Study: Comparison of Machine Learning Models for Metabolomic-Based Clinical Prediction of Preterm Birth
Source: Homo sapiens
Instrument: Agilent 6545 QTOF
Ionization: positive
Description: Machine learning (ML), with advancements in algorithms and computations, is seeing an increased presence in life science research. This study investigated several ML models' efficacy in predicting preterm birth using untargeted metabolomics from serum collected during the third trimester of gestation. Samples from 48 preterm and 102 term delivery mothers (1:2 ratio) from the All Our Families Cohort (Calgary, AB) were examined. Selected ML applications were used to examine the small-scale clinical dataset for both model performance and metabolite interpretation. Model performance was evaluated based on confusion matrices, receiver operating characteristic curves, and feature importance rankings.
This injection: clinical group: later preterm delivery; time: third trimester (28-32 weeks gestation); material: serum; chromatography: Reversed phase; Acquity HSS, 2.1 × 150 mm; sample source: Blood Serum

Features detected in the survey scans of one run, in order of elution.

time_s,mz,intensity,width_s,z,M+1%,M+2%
810,409.234,6.3e2,4,-,-,-
817,365.134,1.3e3,97,-,-,-
823,483.306,6.7e2,4,-,-,-
824,337.103,5.0e2,81,-,-,-
828,103.955,2.1e3,91,-,-,-
836,412.319,5.1e2,189,-,-,-
837,124.087,1.1e3,100,-,-,-
847,382.223,7.0e2,5,-,-,-
847,542.476,8.1e2,3,-,-,-
848,519.400,1.3e3,4,1,29,-
848,460.267,1.2e3,12,-,-,-
848,617.473,8.2e2,5,-,-,-
848,341.197,6.4e2,4,-,-,-
854,441.403,6.1e2,5,-,-,-
855,494.564,6.5e2,79,-,-,-
855,418.328,5.5e2,6,-,-,-
866,523.598,6.1e2,65,-,-,-
867,413.264,5.4e2,6,-,-,-
868,105.954,8.9e2,90,-,-,-
870,393.296,9.4e2,5,1,26,-
875,607.251,7.1e2,5,-,-,-
876,284.114,1.2e3,4,-,-,-
876,629.233,7.6e2,4,-,-,-
877,581.237,7.1e2,4,1,38,-
877,642.191,6.6e2,6,-,-,-
877,283.107,5.8e2,6,-,-,-
877,299.137,2.5e3,6,1,18,-
877,583.252,5.5e2,5,-,-,-
878,641.188,1.5e3,6,-,-,-
878,643.185,7.8e2,5,-,-,-
879,388.210,5.0e2,13,-,-,-
882,185.988,1.3e3,14,-,-,-
882,75.945,5.8e2,11,-,-,-
883,113.947,8.5e2,15,-,-,-
883,187.982,7.9e2,15,-,-,-
883,102.954,6.5e2,14,-,-,-
883,84.945,1.4e3,12,-,-,-
883,188.979,1.1e3,13,-,-,-
884,111.020,1.4e3,11,-,-,-
884,162.944,1.2e3,12,-,-,-
884,92.005,1.3e3,8,-,-,-
884,147.952,7.5e2,12,-,-,-
885,126.967,3.1e3,14,1,12,39
885,160.949,3.0e3,11,-,-,-
885,138.980,1.3e3,8,-,-,-
885,125.972,7.2e2,15,-,-,-
885,116.971,5.9e2,11,-,-,-
885,115.964,3.0e3,12,-,-,-
885,91.008,1.9e3,9,-,-,-
885,87.936,1.2e3,14,-,-,-
885,78.999,1.1e3,9,-,-,-
885,71.990,8.1e2,6,-,-,-
885,205.968,6.8e2,12,-,-,-
886,85.941,3.2e3,11,-,-,-
886,245.879,2.1e3,12,-,-,-
886,142.991,1.9e3,13,-,-,-
886,116.952,1.8e3,12,-,-,-
886,141.983,1.7e3,13,-,-,-
886,117.959,1.4e3,11,-,-,-
886,57.934,8.7e2,9,-,-,-
886,112.018,6.7e2,12,-,-,-
886,86.941,5.5e2,15,-,-,-
886,101.964,2.2e3,14,-,-,-
886,124.964,2.2e3,9,-,-,-
886,92.503,1.3e3,10,-,-,-
886,71.492,5.1e2,9,-,-,-
887,70.495,5.6e2,7,-,-,-
887,244.884,7.0e2,14,-,-,-
888,252.972,7.0e2,24,-,-,-
888,100.075,5.1e2,12,-,-,-
891,415.210,4.7e2,12,-,-,-
891,369.350,5.1e2,15,-,-,-
892,281.247,1.1e3,6,-,-,-
892,655.423,5.0e2,19,-,-,-
893,317.268,6.3e2,6,-,-,-
899,653.426,1.1e3,13,-,-,-
899,619.488,7.4e2,12,1,39,-
926,924.013,2.7e3,56,-,-,-
933,158.963,5.3e2,57,-,-,-
989,158.963,6.0e2,90,-,-,-
1031,924.013,2.7e3,130,-,-,-
